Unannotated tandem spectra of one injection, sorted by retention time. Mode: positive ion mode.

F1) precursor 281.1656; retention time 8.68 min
121.0289 : 3.4
122.0305 : 3.2
149.0226 : 39.8
150.0261 : 80.6
151.0282 : 100.0
205.0852 : 3.1
206.0885 : 7.1
207.0913 : 18.5
281.1657 : 19.9

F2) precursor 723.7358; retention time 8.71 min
59.0622 : 2.8
88.1118 : 12.6
369.3501 : 3.5
370.3596 : 6.3
495.2755 : 2.2
551.3298 : 2.2
607.3851 : 2.5
608.5734 : 2.1
618.5997 : 3.1
618.6288 : 6.4
636.6295 : 5.7
663.4594 : 24.4
706.5178 : 4.4
723.7303 : 100.0

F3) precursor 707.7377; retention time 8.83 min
88.1122 : 17.5
268.3009 : 3.9
317.1150 : 6.9
409.3242 : 3.6
429.2422 : 19.0
523.4664 : 4.2
524.4741 : 17.2
590.6239 : 3.4
620.6325 : 9.5
639.6349 : 4.5
667.2488 : 4.1
672.6285 : 5.1
690.7250 : 16.9
707.7390 : 100.0

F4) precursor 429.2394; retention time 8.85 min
149.1015 : 16.3
159.1207 : 8.4
163.1113 : 21.1
165.0923 : 93.5
173.1374 : 10.2
177.0950 : 14.6
177.1383 : 7.4
191.1037 : 22.8
205.1154 : 8.8
233.1537 : 10.2
257.1898 : 7.1
383.3376 : 8.7
411.3662 : 11.3
429.2362 : 100.0

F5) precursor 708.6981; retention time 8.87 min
59.0626 : 24.5
264.2691 : 1.7
409.3346 : 4.4
411.3464 : 4.4
435.3466 : 5.7
437.3637 : 0.8
575.5020 : 7.0
603.5354 : 1.8
632.6359 : 10.0
650.6492 : 2.2
706.4437 : 2.2
708.6989 : 100.0

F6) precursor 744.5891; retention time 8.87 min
59.0606 : 0.8
184.0622 : 1.4
184.0769 : 7.7
197.0785 : 11.9
310.3248 : 3.0
311.2959 : 5.5
337.2868 : 2.5
471.3535 : 3.0
603.5352 : 22.5
656.6898 : 0.9
712.6558 : 2.8
744.5863 : 100.0

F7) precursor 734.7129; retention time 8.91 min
184.0726 : 15.2
435.3492 : 76.4
437.3641 : 83.4
439.3758 : 7.0
463.3783 : 24.3
489.3900 : 11.1
545.4444 : 6.9
573.4937 : 37.2
601.5239 : 100.0
633.6296 : 7.5
635.6583 : 10.2
674.6459 : 12.7
676.6547 : 9.0
699.5958 : 13.0

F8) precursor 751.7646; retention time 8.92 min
88.1125 : 20.2
89.1174 : 1.9
102.1287 : 29.2
264.2653 : 1.8
310.3111 : 1.9
311.3138 : 1.5
614.6217 : 1.2
632.6381 : 12.5
634.6489 : 2.5
650.6445 : 5.7
710.3866 : 32.2
711.3731 : 3.0
711.4028 : 2.2
751.7684 : 100.0

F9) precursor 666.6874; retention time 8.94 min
59.0624 : 3.8
278.2804 : 2.4
279.2888 : 5.7
280.3017 : 2.3
298.3060 : 3.1
313.2932 : 1.6
369.3532 : 6.1
575.5294 : 1.3
630.6563 : 5.1
646.6555 : 1.7
648.6564 : 42.6
649.6093 : 2.2
666.6804 : 100.0

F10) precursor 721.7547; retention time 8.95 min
59.0618 : 2.4
88.1126 : 26.2
397.2763 : 1.3
451.2233 : 1.3
580.5396 : 2.0
616.6370 : 1.2
634.6542 : 13.0
686.6226 : 1.1
719.4567 : 0.8
721.7584 : 100.0

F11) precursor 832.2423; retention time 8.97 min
184.0732 : 0.9
221.0845 : 3.5
266.9995 : 1.0
281.0501 : 6.3
341.0221 : 2.3
355.0694 : 19.9
415.0379 : 2.1
429.0901 : 3.0
503.1082 : 3.6
577.1286 : 1.6
649.5189 : 2.8
772.6024 : 1.4
773.5123 : 3.0
832.2430 : 100.0

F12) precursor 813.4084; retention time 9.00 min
184.0729 : 100.0
185.0763 : 6.0
628.5428 : 6.0
709.6197 : 8.9
711.3757 : 21.2
711.4042 : 7.2
753.6060 : 6.2
795.6967 : 5.3
813.4045 : 95.6

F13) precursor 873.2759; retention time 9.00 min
59.0615 : 6.6
184.0730 : 13.1
573.4796 : 3.9
576.5037 : 8.2
686.6552 : 4.5
785.5983 : 4.8
786.6090 : 50.7
786.6458 : 9.4
813.4541 : 4.8
813.5840 : 4.7
815.6757 : 4.7
815.7162 : 3.5
856.7481 : 3.6
873.2707 : 100.0

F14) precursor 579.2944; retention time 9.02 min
301.1414 : 100.0
579.2944 : 18.0

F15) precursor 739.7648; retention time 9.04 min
88.1120 : 17.2
459.3450 : 0.8
483.3469 : 1.4
511.3659 : 0.9
575.5034 : 1.3
597.4696 : 0.7
634.6169 : 0.7
634.6559 : 3.6
652.6600 : 13.2
680.5349 : 0.7
737.1927 : 1.3
737.2213 : 1.0
737.4125 : 0.9
739.7654 : 100.0

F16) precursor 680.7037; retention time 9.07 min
59.0623 : 4.8
439.2029 : 3.2
495.2699 : 16.2
551.3289 : 21.2
607.3926 : 29.4
662.6703 : 6.4
663.4537 : 100.0
680.7032 : 60.3

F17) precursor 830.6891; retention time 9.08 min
184.0733 : 5.8
519.4413 : 16.7
521.4579 : 13.1
545.4482 : 1.5
547.4700 : 6.6
571.4780 : 2.2
573.4844 : 2.4
599.5067 : 3.2
601.5145 : 3.8
647.5090 : 2.4
771.4758 : 3.1
795.6627 : 2.6
813.6705 : 6.5
830.6951 : 100.0

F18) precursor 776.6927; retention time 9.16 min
88.1124 : 11.3
184.0731 : 1.6
503.3687 : 1.7
549.4830 : 3.3
577.5240 : 1.2
640.6121 : 1.7
640.6340 : 1.5
663.4725 : 1.2
675.6599 : 1.0
680.6282 : 1.1
716.4678 : 1.6
716.4907 : 1.4
759.7424 : 1.3
776.6875 : 100.0

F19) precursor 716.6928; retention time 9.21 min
59.0625 : 17.1
639.6163 : 0.8
714.3807 : 0.6
716.6928 : 100.0

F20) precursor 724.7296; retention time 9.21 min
59.0621 : 20.5
88.1119 : 7.4
361.2803 : 3.6
479.4130 : 4.6
496.2823 : 4.0
552.3315 : 7.4
607.3773 : 4.7
608.3876 : 7.6
608.4097 : 4.1
664.4621 : 47.2
664.6586 : 15.6
675.6160 : 5.5
680.6192 : 6.3
724.7385 : 100.0

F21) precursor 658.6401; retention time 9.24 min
360.3535 : 14.0
640.6310 : 100.0

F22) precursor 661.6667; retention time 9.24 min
264.2673 : 4.1
265.2729 : 3.0
279.2876 : 1.1
280.2971 : 1.3
282.2768 : 0.9
292.2993 : 9.8
293.3023 : 7.5
301.1393 : 2.3
310.3128 : 2.0
311.3107 : 1.1
369.3529 : 2.1
631.6404 : 1.7
643.6483 : 21.6
661.6696 : 100.0

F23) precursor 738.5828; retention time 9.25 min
102.1272 : 3.5
439.3514 : 2.1
439.3831 : 2.4
464.3878 : 2.7
466.3983 : 2.1
551.4982 : 2.5
577.5084 : 2.3
578.5301 : 2.1
579.5347 : 2.2
605.5471 : 3.6
637.6607 : 2.4
637.6823 : 2.3
680.6257 : 26.6
738.5858 : 100.0

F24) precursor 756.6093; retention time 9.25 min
184.0743 : 1.6
337.2407 : 14.0
355.2588 : 1.2
397.2903 : 2.0
416.3049 : 1.5
696.5861 : 26.4
697.4795 : 0.9
756.6052 : 100.0

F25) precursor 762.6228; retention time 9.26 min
184.0741 : 6.5
463.3803 : 24.4
465.3944 : 59.2
491.4113 : 37.6
493.4213 : 5.4
517.4263 : 12.3
519.4392 : 12.7
545.4581 : 15.9
547.4725 : 24.1
573.4894 : 25.2
575.5050 : 8.4
601.5211 : 26.8
680.6217 : 100.0
745.6425 : 11.9

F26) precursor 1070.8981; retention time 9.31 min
369.3464 : 7.9
413.2691 : 77.7
663.4388 : 22.1
663.4625 : 51.7
663.5007 : 7.5
680.4711 : 10.7
680.4846 : 10.9
680.6245 : 100.0
793.0479 : 4.9
793.0888 : 4.9
866.7306 : 5.2
895.7334 : 5.3
992.7409 : 15.4
1040.6608 : 5.7

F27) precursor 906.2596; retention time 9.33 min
184.0712 : 1.7
221.0841 : 2.8
281.0505 : 3.6
341.0225 : 4.6
355.0721 : 10.5
429.0896 : 15.0
503.1205 : 2.8
577.5192 : 1.9
603.5181 : 1.5
603.5575 : 1.7
604.5394 : 2.4
623.5129 : 3.7
889.7238 : 2.4
906.2633 : 100.0

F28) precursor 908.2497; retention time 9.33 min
429.0915 : 3.7
431.0929 : 3.4
573.4908 : 5.7
597.4860 : 100.0
599.5024 : 93.8
601.5203 : 4.4
611.4680 : 6.0
613.4879 : 4.5
873.7001 : 3.3
891.7092 : 42.7

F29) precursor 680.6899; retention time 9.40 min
295.2281 : 6.2
312.3300 : 3.2
369.3506 : 20.1
439.2043 : 4.9
495.2657 : 16.3
551.3311 : 21.4
607.3901 : 33.5
662.6830 : 48.8
663.4561 : 100.0
663.5655 : 8.4
680.6864 : 77.9

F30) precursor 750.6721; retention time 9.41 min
88.1120 : 16.7
451.3805 : 3.3
453.4018 : 2.6
477.3975 : 7.9
479.4048 : 5.4
493.4305 : 3.0
505.4230 : 3.3
507.4515 : 2.2
522.5292 : 2.7
535.4755 : 3.8
549.4904 : 21.4
575.5096 : 2.6
577.5149 : 1.9
750.6672 : 100.0

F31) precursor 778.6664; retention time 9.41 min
221.0488 : 11.0
237.0417 : 3.8
473.3277 : 17.2
489.3289 : 3.9
491.3314 : 2.5
491.3504 : 2.7
713.5824 : 4.1
725.5862 : 2.5
725.6202 : 3.5
731.5856 : 2.4
743.6231 : 57.5
761.6130 : 2.7
761.6466 : 9.1
778.6622 : 100.0

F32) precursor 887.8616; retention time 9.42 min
88.1137 : 10.2
550.5060 : 15.5
573.4807 : 14.6
574.4923 : 42.9
575.4978 : 100.0
576.5013 : 81.3
578.5253 : 28.1
590.4962 : 10.0
613.4897 : 15.3
852.7242 : 12.7
869.7176 : 13.4
870.7001 : 12.6
870.7346 : 57.5
870.7883 : 14.3

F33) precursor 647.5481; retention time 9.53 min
291.1228 : 2.2
347.1794 : 3.2
353.2473 : 1.3
441.2859 : 2.9
441.3086 : 1.4
619.5307 : 1.3
629.5817 : 1.7
629.6225 : 1.3
630.6517 : 0.9
647.5502 : 100.0

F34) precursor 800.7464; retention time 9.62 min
184.0705 : 4.3
391.2890 : 2.7
520.5131 : 28.9
538.5139 : 3.7
562.5344 : 3.8
572.4811 : 4.2
573.5135 : 3.0
600.5035 : 4.9
740.5308 : 3.4
782.6783 : 4.0
782.7289 : 3.7
782.7860 : 2.7
783.7123 : 4.3
800.7580 : 100.0

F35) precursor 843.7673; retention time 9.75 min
544.4440 : 12.8
545.4576 : 41.0
546.4622 : 71.3
547.4733 : 56.0
548.4766 : 100.0
550.4922 : 12.1
571.4745 : 28.5
572.4770 : 56.7
574.4920 : 26.6
597.4905 : 25.9
598.4937 : 60.8
600.5092 : 31.0
808.6933 : 15.6
826.7036 : 92.7

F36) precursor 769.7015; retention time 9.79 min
468.4095 : 2.9
469.4189 : 5.2
470.4153 : 3.3
494.4314 : 6.0
495.4336 : 12.1
496.4393 : 11.6
497.4466 : 4.2
498.4501 : 3.4
522.4623 : 3.8
523.4650 : 6.8
524.4679 : 8.9
552.4986 : 6.4
580.5335 : 3.2
769.7045 : 100.0

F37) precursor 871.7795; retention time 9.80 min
571.4683 : 8.8
572.4736 : 23.2
573.4836 : 50.4
574.4873 : 73.2
575.4969 : 54.1
576.5024 : 45.8
597.4838 : 10.4
598.4886 : 20.5
599.4974 : 41.3
600.5038 : 43.0
601.5121 : 11.9
602.5145 : 12.8
836.7187 : 9.7
854.7266 : 100.0

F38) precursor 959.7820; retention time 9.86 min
59.0620 : 2.5
88.1120 : 1.3
547.4789 : 0.6
573.4836 : 0.6
613.4806 : 0.6
874.7040 : 6.9
874.7539 : 1.0
877.6616 : 0.5
899.6779 : 14.2
900.6608 : 0.9
901.6870 : 1.3
901.7260 : 2.5
956.7530 : 0.7
959.7911 : 100.0

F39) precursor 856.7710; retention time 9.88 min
261.2203 : 8.5
337.2749 : 9.5
557.4531 : 11.4
559.4736 : 95.0
561.4889 : 100.0
571.4730 : 22.6
573.4907 : 10.5
585.4886 : 27.8
587.5031 : 9.8
597.4902 : 66.3
599.5051 : 64.7
601.5176 : 12.0
821.7057 : 10.9
839.7150 : 73.6

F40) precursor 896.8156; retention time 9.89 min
573.4875 : 24.5
574.4921 : 74.3
575.4948 : 75.9
596.4737 : 14.1
597.4823 : 28.9
598.4905 : 43.7
599.4975 : 65.8
600.5048 : 32.9
601.5107 : 43.0
602.5217 : 12.2
603.5247 : 13.2
624.5056 : 23.6
625.5092 : 31.6
879.7369 : 100.0

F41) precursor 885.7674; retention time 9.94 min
59.0626 : 15.1
587.5009 : 0.7
588.5048 : 0.9
868.7343 : 2.0
875.7061 : 1.2
882.8540 : 0.9
882.9362 : 0.9
885.7574 : 100.0

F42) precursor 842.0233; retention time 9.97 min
88.1132 : 30.7
233.1933 : 61.2
545.4541 : 51.5
552.4951 : 63.4
553.5191 : 100.0
554.5057 : 32.7
554.5215 : 52.0
571.4767 : 76.2
575.4929 : 58.8
575.5120 : 94.1
577.5207 : 94.3
579.5295 : 47.2
580.5234 : 74.8
825.6948 : 35.2

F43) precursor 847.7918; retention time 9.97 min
547.4683 : 30.9
548.4719 : 52.7
549.4822 : 70.1
550.4882 : 100.0
551.4964 : 67.6
552.4984 : 49.6
573.4837 : 58.6
574.4872 : 83.8
575.4968 : 64.1
576.5009 : 67.7
577.5118 : 23.1
601.5127 : 27.8
602.5140 : 41.9
830.7264 : 97.3

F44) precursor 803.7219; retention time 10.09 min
184.0764 : 1.5
263.2480 : 1.3
501.4618 : 0.8
521.4577 : 14.2
523.4727 : 14.7
547.4783 : 17.0
549.4857 : 15.2
575.5071 : 12.6
577.5129 : 3.1
577.5370 : 0.9
603.5363 : 2.6
785.6815 : 1.3
785.7158 : 3.3
803.7106 : 100.0

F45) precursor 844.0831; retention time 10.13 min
545.4586 : 56.9
547.4727 : 90.2
547.5010 : 25.0
549.4824 : 27.5
571.4849 : 64.4
573.4956 : 48.3
575.5049 : 43.8
575.5186 : 24.0
577.5049 : 72.3
577.5266 : 100.0
579.5344 : 33.7
603.5216 : 34.4
825.8378 : 23.0
827.7067 : 34.5

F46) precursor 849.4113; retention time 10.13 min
548.4783 : 32.7
549.4838 : 63.4
550.4910 : 89.7
551.4971 : 100.0
552.4990 : 56.9
574.4930 : 47.8
575.4984 : 87.4
576.5051 : 92.8
577.5126 : 80.5
578.5161 : 54.7
602.5245 : 21.7
603.5300 : 39.2
604.5312 : 28.9
832.7411 : 27.3

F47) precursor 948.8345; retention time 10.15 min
313.2512 : 11.6
337.2762 : 5.4
339.2899 : 5.7
599.5049 : 36.6
601.5216 : 86.9
603.5300 : 6.6
625.5206 : 13.2
627.5345 : 9.8
649.5226 : 82.1
651.5388 : 99.6
653.5518 : 10.6
675.5381 : 4.8
913.7710 : 7.4
931.7795 : 100.0

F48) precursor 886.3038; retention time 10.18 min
563.5010 : 11.8
564.5069 : 20.7
565.5163 : 13.8
573.4882 : 10.0
575.5031 : 14.4
581.8370 : 42.0
587.4979 : 10.7
599.5020 : 16.9
601.5164 : 14.4
613.8909 : 24.3
855.7494 : 8.1
867.8322 : 15.4
868.8404 : 19.7
886.2941 : 100.0

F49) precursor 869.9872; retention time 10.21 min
233.1838 : 41.7
523.4905 : 54.7
571.4811 : 85.8
573.4804 : 100.0
574.5009 : 57.3
575.5062 : 81.9
578.5125 : 73.9
588.5960 : 82.8
597.4843 : 98.9
599.4969 : 87.1
782.5894 : 38.2
851.7496 : 39.8
852.7697 : 59.8
853.7354 : 89.8

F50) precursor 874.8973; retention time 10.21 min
573.4892 : 18.0
574.4924 : 51.0
575.4990 : 76.5
576.5066 : 86.5
577.5109 : 93.2
578.5235 : 46.6
579.5264 : 48.9
599.5054 : 29.5
600.5081 : 79.0
601.5113 : 91.2
602.5246 : 30.8
603.5272 : 37.9
839.7439 : 17.3
857.7526 : 100.0

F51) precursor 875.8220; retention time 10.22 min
574.4932 : 22.9
575.4989 : 54.1
576.5044 : 83.0
577.5120 : 100.0
578.5167 : 94.2
579.5261 : 36.7
580.5299 : 29.0
600.5096 : 39.5
601.5121 : 80.1
602.5165 : 83.7
603.5264 : 22.4
604.5318 : 21.9
840.7434 : 12.9
858.7575 : 90.9

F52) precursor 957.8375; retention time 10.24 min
88.1122 : 34.2
102.1280 : 100.0
103.1308 : 12.4

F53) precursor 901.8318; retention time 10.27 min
577.5118 : 27.2
578.5180 : 28.2
579.5256 : 21.7
597.8629 : 17.2
600.5087 : 32.0
601.5139 : 64.8
602.5203 : 85.0
603.5298 : 61.2
604.5348 : 65.5
605.5394 : 28.2
606.5458 : 20.9
627.5255 : 29.8
628.5316 : 31.1
884.7740 : 100.0

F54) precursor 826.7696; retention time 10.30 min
524.4762 : 4.3
525.4791 : 8.4
526.4846 : 9.0
527.4858 : 5.7
550.4907 : 5.7
551.4919 : 16.1
552.4988 : 21.3
553.5022 : 17.5
554.5099 : 4.4
555.5214 : 3.5
579.5251 : 6.1
580.5275 : 8.3
581.5305 : 7.4
826.7712 : 100.0

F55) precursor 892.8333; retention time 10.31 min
59.0622 : 0.7
88.1126 : 14.6
549.4946 : 0.7
550.4959 : 0.8
575.5059 : 2.2
576.5090 : 1.3
577.5182 : 12.8
579.5346 : 3.0
605.5536 : 3.1
612.5070 : 0.6
619.5347 : 1.0
832.7601 : 0.9
889.9371 : 0.5
892.8244 : 100.0

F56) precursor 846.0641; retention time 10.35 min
245.2244 : 11.5
546.4642 : 17.2
547.4766 : 100.0
548.5647 : 21.5
549.4828 : 97.8
551.4991 : 25.9
573.4931 : 52.8
574.4802 : 22.0
575.5052 : 58.2
591.5470 : 17.9
600.5217 : 13.5
601.5130 : 18.0
828.8129 : 47.6
829.7022 : 15.9

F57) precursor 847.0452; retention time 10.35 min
547.4691 : 26.8
547.4855 : 17.1
549.4925 : 96.9
573.4639 : 22.0
573.4909 : 67.9
575.5035 : 100.0
576.5204 : 9.8
577.5156 : 17.4
577.5339 : 7.8
601.5174 : 37.1
601.5481 : 7.9
603.5365 : 11.3
829.7034 : 9.8
829.7394 : 13.7

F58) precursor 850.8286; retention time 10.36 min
549.4877 : 14.2
550.4921 : 38.4
551.4968 : 50.3
552.5074 : 42.7
553.5100 : 41.5
575.5037 : 24.6
576.5070 : 84.3
577.5107 : 100.0
578.5226 : 28.7
579.5258 : 32.9
604.5378 : 6.6
605.5410 : 8.7
833.7493 : 6.8

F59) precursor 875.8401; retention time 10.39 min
263.2371 : 10.5
264.2410 : 7.1
313.2746 : 5.4
575.5020 : 67.0
576.5054 : 91.4
577.5168 : 63.9
578.5202 : 83.0
601.5176 : 69.3
602.5214 : 100.0
603.5379 : 19.1
604.5355 : 34.1
840.7548 : 9.9
858.7636 : 57.2
872.9957 : 7.1

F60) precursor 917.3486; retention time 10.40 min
611.8818 : 15.1
612.8861 : 89.0
613.8929 : 66.6
614.8954 : 9.5
917.3471 : 100.0

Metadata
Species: Homo sapiens
Run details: method: reversed-phase LC-MS QTOF positive mode; material: plasma; clinical group: Pre-diabetic; neuropathy: no neuropathy
Project: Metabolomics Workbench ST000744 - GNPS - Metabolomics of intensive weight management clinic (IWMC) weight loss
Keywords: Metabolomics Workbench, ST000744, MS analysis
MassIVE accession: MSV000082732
